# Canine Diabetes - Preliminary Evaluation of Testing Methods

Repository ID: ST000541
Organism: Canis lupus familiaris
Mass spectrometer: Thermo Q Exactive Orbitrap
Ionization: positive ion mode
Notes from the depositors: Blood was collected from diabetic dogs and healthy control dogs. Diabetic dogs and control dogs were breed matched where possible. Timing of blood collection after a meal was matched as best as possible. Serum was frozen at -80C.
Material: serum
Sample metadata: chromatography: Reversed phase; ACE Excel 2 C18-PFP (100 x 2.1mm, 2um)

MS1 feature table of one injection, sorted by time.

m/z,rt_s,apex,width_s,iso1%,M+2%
334.1032,45,3.0e5,1,-,-
122.0688,45,1.3e6,2,-,-
263.1106,45,1.1e6,2,10,-
83.0215,45,9.5e5,4,-,-
205.1541,45,7.2e5,2,-,-
154.1336,45,5.2e5,1,-,-
170.0246,45,4.1e5,2,-,-
238.1176,45,2.1e5,2,-,-
120.1018,46,1.4e6,2,-,-
302.1336,46,3.7e5,1,-,-
191.1385,46,9.8e5,1,8,-
353.0798,46,7.8e5,1,12,8
170.0419,46,6.0e5,2,5,-
363.1297,46,5.6e5,2,13,-
373.1794,46,8.1e5,2,12,-
358.2072,46,4.4e5,1,-,-
265.0222,46,2.9e5,4,-,-
186.0735,46,2.4e5,3,-,-
156.0418,46,1.4e6,1,-,-
210.0164,46,1.1e6,2,7,5
305.1131,46,1.1e6,1,-,-
315.1627,46,1.1e6,1,11,-
235.1396,46,7.7e5,1,-,-
164.1278,46,6.1e5,1,-,-
308.2169,46,4.8e5,1,-,-
74.0233,46,3.5e5,2,-,-
305.2174,46,3.5e5,1,-,-
191.1497,46,2.3e5,1,-,-
331.0954,46,1.9e5,2,-,-
306.2124,46,1.2e6,1,13,-
385.1115,46,3.0e5,1,-,-
341.1479,46,2.6e5,2,-,-
217.1289,46,2.0e5,1,-,-
309.1282,47,1.3e6,3,-,-
220.0662,47,1.3e6,2,6,-
149.0264,47,1.0e6,3,8,-
351.1973,47,3.8e5,2,-,-
281.2059,47,2.9e5,1,-,-
144.9919,47,2.5e5,4,-,-
282.1176,47,2.4e5,2,-,-
79.0177,47,2.0e5,1,-,-
93.0545,47,1.2e6,2,-,-
113.0709,47,6.5e5,2,-,-
177.0993,47,5.5e5,2,-,-
75.0440,47,4.7e5,2,-,-
74.0232,47,3.8e5,1,-,-
143.0701,47,3.8e5,8,-,-
137.0443,47,3.6e5,2,-,-
273.1199,47,3.5e5,2,-,-
70.0650,47,3.2e5,2,-,-
201.9832,47,3.1e5,3,-,-
130.0977,47,1.9e5,2,-,-
115.0362,47,1.2e6,2,-,-
113.0596,47,7.1e5,251,-,-
177.0066,47,5.3e5,2,-,-
88.0756,47,5.2e5,8,-,-
157.1221,47,4.8e5,65,-,-
91.0389,47,3.5e5,2,-,-
185.1532,47,2.5e5,3,-,-
133.0966,47,2.4e5,2,-,-
169.1221,47,2.3e5,5,-,-
220.9960,47,1.8e5,2,-,-
149.9399,47,2.3e5,2,-,-
219.0829,47,2.0e5,2,-,-
117.0657,47,3.7e5,2,-,-
172.9558,47,2.6e5,2,-,-
372.0934,47,1.9e5,1,-,-
148.0961,48,4.7e5,2,-,-
122.0315,48,4.1e5,1,-,-
352.2429,48,3.7e5,1,-,-
113.0960,48,3.4e5,7,-,-
145.0261,48,3.3e5,1,-,-
155.1061,48,3.0e5,6,-,-
139.5309,48,2.8e5,2,-,-
248.9464,48,2.5e5,1,-,-
128.5213,48,1.4e6,2,-,-
203.0146,48,1.3e6,2,-,-
238.9910,48,5.6e5,2,-,-
243.0032,48,5.4e5,2,-,-
317.0945,48,4.3e5,1,-,-
203.1384,48,2.6e5,2,-,-
197.0069,48,2.2e5,1,-,-
137.5266,48,8.7e5,1,-,-
131.0561,48,7.7e5,2,-,-
160.0478,48,6.2e5,2,-,-
178.0244,48,4.8e5,1,-,-
240.9882,48,2.3e5,1,-,-
119.5156,48,2.3e5,2,-,-
73.0396,48,2.8e5,1,-,-
113.0319,49,5.4e5,2,-,-
178.0891,49,3.1e5,1,-,-
105.0674,49,2.9e5,2,-,-
218.1492,49,2.6e5,1,-,-
70.0125,49,2.4e5,2,-,-
310.1122,49,2.2e5,3,-,-
177.1592,49,1.9e5,2,-,-
260.0581,49,1.2e6,1,21,-
189.0226,49,4.7e5,1,-,-
361.0636,49,3.5e5,1,-,-
271.0680,49,3.1e5,1,-,-
84.0443,49,2.2e5,2,-,-
355.0409,49,2.0e5,1,-,-
181.5379,49,2.0e5,1,-,-
141.0359,49,2.0e5,1,-,-
148.0427,49,1.9e5,1,-,-
180.0685,49,1.8e5,1,-,-
143.1065,49,6.1e5,24,-,-
141.0710,49,4.7e5,2,-,-
105.1040,49,3.8e5,2,-,-
171.1373,49,3.7e5,8,-,-
338.1548,49,3.4e5,1,-,-
377.0374,49,3.2e5,1,-,-
407.0709,49,3.1e5,1,-,-
188.0911,49,2.8e5,1,-,-
82.0262,49,2.7e5,3,-,-
125.0232,49,2.6e5,1,-,-
222.0962,49,2.6e5,1,-,-
160.0963,49,2.6e5,2,-,-
151.0275,49,2.5e5,2,-,-
373.0596,49,2.2e5,1,-,-
225.1075,49,2.2e5,1,-,-
397.0405,49,2.1e5,1,-,-
150.0218,49,1.8e5,2,-,-
140.5384,49,1.3e6,3,-,-
184.0629,49,6.9e5,2,-,-
204.5620,49,5.3e5,1,-,-
141.0908,49,5.0e5,105,-,-
132.0349,49,4.0e5,3,-,-
193.0539,49,3.1e5,1,-,-
89.0344,49,2.8e5,8,-,-
206.0454,49,2.7e5,1,-,-
141.1270,49,2.4e5,4,-,-
328.1046,49,2.4e5,1,-,-
263.9919,49,2.3e5,2,-,-
229.0703,49,2.3e5,1,-,-
373.1071,49,2.2e5,1,-,-
171.1011,49,2.1e5,5,-,-
203.0315,49,2.1e5,1,-,-
147.0651,49,1.2e6,4,-,-
111.0440,49,1.2e6,3,-,-
192.0348,49,9.2e5,2,27,-
274.0680,49,8.4e5,1,26,-
264.9995,49,8.4e5,3,-,-
115.0868,49,8.0e5,2,-,-
152.0468,49,7.6e5,2,-,-
191.1021,49,6.8e5,2,-,-
114.0549,49,5.2e5,11,-,-
143.5431,49,3.8e5,1,-,-
83.0491,49,3.6e5,3,-,-
213.5673,49,3.3e5,1,-,-
214.0652,49,2.3e5,1,-,-
177.0866,49,2.3e5,1,-,-
193.0352,49,2.3e5,1,-,-
224.1120,49,2.2e5,1,-,-
271.0563,49,2.1e5,1,-,-
81.0335,50,1.3e6,2,-,-
413.0955,50,9.1e5,2,18,-
243.1827,50,3.3e5,2,-,-
382.0542,50,3.1e5,1,-,-
353.1002,50,2.6e5,1,-,-
136.0427,50,2.5e5,1,-,-
123.1165,50,2.4e5,1,-,-
111.0552,50,7.4e5,3,-,-
274.0806,50,2.6e5,2,-,-
419.0386,50,2.6e5,1,-,-
123.0437,50,2.5e5,1,-,-
134.0444,50,8.1e5,2,-,-
275.1340,50,8.0e5,2,-,-
156.0263,50,4.8e5,2,-,-
274.5698,50,3.0e5,1,-,-
246.1805,50,2.9e5,1,-,-
122.5277,50,9.9e5,2,-,-
127.1115,50,3.7e5,23,-,-
74.0712,50,3.0e5,1,-,-
235.0381,50,2.2e5,1,-,-
254.9710,50,3.7e5,3,-,-
192.0459,50,3.3e5,3,-,-
226.0110,50,2.6e5,1,-,-
111.0199,50,2.2e5,1,-,-
173.0418,50,5.0e5,2,-,-
125.0595,50,3.6e5,17,-,-
71.0727,50,3.2e5,1,-,-
247.1394,50,2.6e5,1,-,-
205.0815,51,6.6e5,2,-,-
152.0424,51,3.7e5,1,-,-
159.0622,51,3.1e5,3,-,-
160.0341,51,1.4e6,2,-,-
127.0753,51,6.7e5,104,-,-
133.0495,51,6.1e5,3,-,-
154.0264,51,5.4e5,2,-,-
81.5205,51,5.0e5,2,-,-
125.0959,51,5.0e5,46,-,-
137.0803,51,4.9e5,2,-,-
192.5753,51,4.3e5,2,-,-
266.1229,51,3.9e5,2,-,-
245.1239,51,3.7e5,1,-,-
315.0854,51,2.9e5,1,-,-
200.0228,51,6.7e5,2,-,-
384.1431,51,4.2e5,1,-,-
188.1753,51,3.3e5,1,-,-
